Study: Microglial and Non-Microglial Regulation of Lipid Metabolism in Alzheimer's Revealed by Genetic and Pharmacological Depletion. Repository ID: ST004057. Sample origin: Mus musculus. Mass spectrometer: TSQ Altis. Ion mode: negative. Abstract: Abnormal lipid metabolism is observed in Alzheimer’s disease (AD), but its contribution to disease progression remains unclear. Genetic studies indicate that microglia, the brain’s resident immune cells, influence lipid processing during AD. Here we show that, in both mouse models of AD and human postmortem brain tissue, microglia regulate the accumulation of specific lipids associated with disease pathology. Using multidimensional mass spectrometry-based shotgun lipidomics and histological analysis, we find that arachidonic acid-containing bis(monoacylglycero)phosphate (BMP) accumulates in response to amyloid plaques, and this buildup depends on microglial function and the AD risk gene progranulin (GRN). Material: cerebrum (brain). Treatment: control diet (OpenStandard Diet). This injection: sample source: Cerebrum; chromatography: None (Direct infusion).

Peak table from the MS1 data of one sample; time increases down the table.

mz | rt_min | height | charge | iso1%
695.9 | 0.22 | 5.3e4 | - | -
646.7 | 0.22 | 5.3e4 | - | -
907.5 | 0.22 | 4.8e4 | - | -
911.1 | 0.22 | 4.7e4 | - | -
928.6 | 0.22 | 4.6e4 | - | -
662.9 | 0.22 | 4.3e4 | - | -
654.4 | 0.22 | 4.3e4 | - | -
510.9 | 0.22 | 4.2e4 | - | -
584.6 | 0.23 | 8.0e4 | - | -
905.2 | 0.23 | 6.8e4 | - | -
656.1 | 0.23 | 6.8e4 | - | -
666.6 | 0.23 | 6.7e4 | - | -
597.7 | 0.23 | 5.1e4 | - | -
869.9 | 0.23 | 5.1e4 | - | -
898.1 | 0.23 | 5.0e4 | - | -
620.4 | 0.23 | 4.9e4 | - | -
991.6 | 0.23 | 4.6e4 | - | -
592.2 | 0.23 | 3.9e4 | - | -
919.1 | 0.23 | 3.7e4 | - | -
949.8 | 0.23 | 2.9e4 | - | -
750.5 | 0.23 | 6.7e5 | 1 | 55
748.5 | 0.23 | 4.4e5 | - | -
752.4 | 0.23 | 4.3e5 | - | -
754.4 | 0.23 | 4.2e5 | 1 | 40
762.4 | 0.23 | 3.6e5 | - | -
772.5 | 0.23 | 2.5e5 | - | -
771.4 | 0.23 | 1.4e5 | - | -
761.4 | 0.23 | 1.0e5 | - | -
668.7 | 0.23 | 9.1e4 | - | -
853.9 | 0.23 | 7.9e4 | - | -
705.8 | 0.23 | 7.7e4 | - | -
829.6 | 0.23 | 7.0e4 | - | -
893.3 | 0.23 | 5.4e4 | - | -
521.7 | 0.23 | 5.1e4 | - | -
524.6 | 0.23 | 5.0e4 | - | -
985.5 | 0.23 | 4.7e4 | - | -
978.7 | 0.23 | 4.3e4 | - | -
970.3 | 0.23 | 3.7e4 | - | -
698.5 | 0.23 | 3.5e4 | - | -
623.2 | 0.24 | 6.8e4 | - | -
821.8 | 0.24 | 6.5e4 | - | -
735.9 | 0.24 | 6.5e4 | - | -
826.6 | 0.24 | 6.3e4 | - | -
759.5 | 0.24 | 6.0e4 | - | -
843.6 | 0.24 | 6.0e4 | - | -
664.3 | 0.24 | 5.9e4 | - | -
689.6 | 0.24 | 5.9e4 | - | -
800.1 | 0.24 | 5.3e4 | 1 | 81
753.7 | 0.24 | 5.1e4 | - | -
697.1 | 0.24 | 4.5e4 | - | -
684.9 | 0.25 | 9.7e4 | - | -
842.0 | 0.25 | 7.4e4 | - | -
692.5 | 0.25 | 6.7e4 | - | -
785.5 | 0.25 | 6.3e4 | - | -
966.4 | 0.25 | 5.8e4 | - | -
968.1 | 0.25 | 5.5e4 | - | -
523.8 | 0.25 | 5.3e4 | - | -
829.1 | 0.25 | 5.3e4 | - | -
929.4 | 0.25 | 5.2e4 | - | -
923.6 | 0.25 | 5.1e4 | - | -
691.0 | 0.25 | 4.6e4 | - | -
974.5 | 0.25 | 4.1e4 | 1 | 87
669.5 | 0.26 | 8.3e4 | - | -
983.3 | 0.26 | 6.7e4 | 1 | 49
624.9 | 0.26 | 6.5e4 | - | -
736.8 | 0.26 | 6.3e4 | - | -
971.2 | 0.26 | 5.9e4 | - | -
581.0 | 0.26 | 5.4e4 | - | -
815.5 | 0.26 | 5.3e4 | - | -
615.3 | 0.26 | 4.5e4 | - | -
957.7 | 0.26 | 4.5e4 | - | -
954.6 | 0.26 | 4.5e4 | - | -
939.8 | 0.26 | 4.0e4 | - | -
969.5 | 0.26 | 4.0e4 | - | -
657.6 | 0.27 | 1.0e5 | - | -
837.3 | 0.27 | 9.1e4 | - | -
583.9 | 0.27 | 8.5e4 | - | -
591.3 | 0.27 | 7.6e4 | - | -
665.8 | 0.27 | 7.0e4 | - | -
634.3 | 0.27 | 6.3e4 | - | -
756.6 | 0.27 | 6.3e4 | - | -
645.9 | 0.27 | 5.5e4 | - | -
594.4 | 0.27 | 5.3e4 | - | -
613.8 | 0.27 | 5.1e4 | - | -
648.9 | 0.27 | 5.1e4 | - | -
589.5 | 0.27 | 4.7e4 | - | -
987.2 | 0.27 | 4.5e4 | - | -
627.7 | 0.27 | 4.0e4 | - | -
760.7 | 0.28 | 8.6e4 | - | -
809.4 | 0.28 | 6.4e4 | - | -
596.4 | 0.28 | 6.4e4 | 1 | 49
654.8 | 0.28 | 6.4e4 | - | -
853.4 | 0.28 | 6.1e4 | - | -
732.5 | 0.28 | 5.8e4 | - | -
618.5 | 0.28 | 4.6e4 | - | -
641.1 | 0.28 | 4.5e4 | - | -
616.8 | 0.28 | 4.2e4 | - | -
901.2 | 0.28 | 4.1e4 | - | -
872.9 | 0.28 | 3.5e4 | - | -
979.7 | 0.28 | 3.0e4 | - | -
830.4 | 0.28 | 9.5e4 | - | -
761.7 | 0.28 | 6.8e4 | - | -
606.2 | 0.28 | 6.1e4 | - | -
929.7 | 0.28 | 6.1e4 | 1 | 81
937.3 | 0.28 | 5.4e4 | - | -
981.3 | 0.28 | 5.2e4 | - | -
998.9 | 0.28 | 4.8e4 | - | -
998.2 | 0.28 | 4.7e4 | - | -
950.3 | 0.28 | 3.9e4 | - | -
625.7 | 0.28 | 3.9e4 | - | -
569.4 | 0.28 | 3.7e4 | - | -
908.0 | 0.28 | 3.1e4 | - | -
966.1 | 0.29 | 7.8e4 | - | -
676.4 | 0.29 | 7.7e4 | - | -
906.1 | 0.29 | 7.2e4 | - | -
828.5 | 0.29 | 7.2e4 | - | -
927.4 | 0.29 | 7.2e4 | - | -
982.7 | 0.29 | 6.4e4 | - | -
875.6 | 0.29 | 6.1e4 | - | -
911.6 | 0.29 | 5.8e4 | - | -
624.1 | 0.29 | 5.6e4 | - | -
911.0 | 0.29 | 5.1e4 | - | -
607.8 | 0.29 | 5.1e4 | - | -
897.4 | 0.29 | 5.0e4 | - | -
508.7 | 0.29 | 4.9e4 | 1 | 46
634.7 | 0.29 | 4.5e4 | - | -
934.1 | 0.29 | 3.9e4 | - | -
829.2 | 0.29 | 3.9e4 | - | -
512.4 | 0.29 | 3.8e4 | - | -
943.3 | 0.29 | 3.3e4 | - | -
954.3 | 0.29 | 3.0e4 | - | -
685.3 | 0.30 | 9.1e4 | - | -
637.8 | 0.30 | 7.7e4 | - | -
918.2 | 0.30 | 7.1e4 | - | -
977.3 | 0.30 | 6.0e4 | - | -
636.1 | 0.30 | 5.8e4 | - | -
507.9 | 0.30 | 5.4e4 | - | -
573.2 | 0.30 | 5.2e4 | - | -
535.7 | 0.30 | 3.9e4 | - | -
867.0 | 0.30 | 3.8e4 | - | -
989.7 | 0.30 | 3.6e4 | - | -
994.2 | 0.30 | 2.8e4 | - | -
753.7 | 0.31 | 9.7e4 | - | -
655.6 | 0.31 | 8.2e4 | - | -
628.7 | 0.31 | 6.5e4 | - | -
718.2 | 0.31 | 6.5e4 | - | -
689.1 | 0.31 | 6.4e4 | - | -
783.4 | 0.31 | 6.2e4 | - | -
952.9 | 0.31 | 4.9e4 | - | -
959.8 | 0.31 | 4.1e4 | - | -
985.7 | 0.31 | 3.7e4 | - | -
618.2 | 0.31 | 3.7e4 | - | -
761.3 | 0.32 | 1.0e5 | - | -
803.9 | 0.32 | 8.0e4 | 1 | 72
637.3 | 0.32 | 7.8e4 | - | -
802.2 | 0.32 | 7.4e4 | - | -
963.6 | 0.32 | 6.4e4 | - | -
568.0 | 0.32 | 5.1e4 | - | -
939.5 | 0.32 | 5.0e4 | - | -
978.0 | 0.32 | 3.9e4 | - | -
951.4 | 0.32 | 2.1e4 | - | -
773.8 | 0.33 | 1.0e5 | - | -
716.9 | 0.33 | 8.1e4 | - | -
869.5 | 0.33 | 7.9e4 | 1 | 86
872.0 | 0.33 | 7.4e4 | - | -
922.0 | 0.33 | 7.0e4 | - | -
805.8 | 0.33 | 6.5e4 | - | -
957.4 | 0.33 | 5.6e4 | 1 | 96
583.1 | 0.33 | 5.6e4 | - | -
843.3 | 0.33 | 5.5e4 | - | -
663.6 | 0.33 | 5.2e4 | - | -
969.9 | 0.33 | 5.1e4 | - | -
895.9 | 0.33 | 4.3e4 | - | -
633.2 | 0.33 | 4.3e4 | - | -
527.2 | 0.33 | 2.8e4 | - | -
526.3 | 0.33 | 2.7e4 | - | -
727.5 | 0.33 | 1.4e5 | - | -
718.6 | 0.33 | 9.6e4 | - | -
705.2 | 0.33 | 8.6e4 | - | -
699.0 | 0.33 | 6.9e4 | - | -
626.3 | 0.33 | 6.5e4 | - | -
715.1 | 0.33 | 6.5e4 | - | -
621.6 | 0.33 | 5.4e4 | - | -
955.4 | 0.33 | 4.6e4 | - | -
595.9 | 0.33 | 4.3e4 | - | -
610.8 | 0.33 | 4.1e4 | - | -
827.5 | 0.33 | 4.0e4 | - | -
903.8 | 0.33 | 3.9e4 | - | -
987.1 | 0.33 | 3.5e4 | - | -
580.0 | 0.33 | 3.0e4 | - | -
969.1 | 0.33 | 2.7e4 | - | -
746.5 | 0.34 | 5.5e5 | - | -
747.5 | 0.34 | 5.1e5 | - | -
748.5 | 0.34 | 4.6e5 | - | -
756.3 | 0.34 | 2.8e5 | - | -
755.5 | 0.34 | 2.0e5 | - | -
737.4 | 0.34 | 1.1e5 | - | -
719.0 | 0.34 | 8.8e4 | - | -
697.1 | 0.34 | 5.8e4 | - | -
873.5 | 0.34 | 5.3e4 | - | -
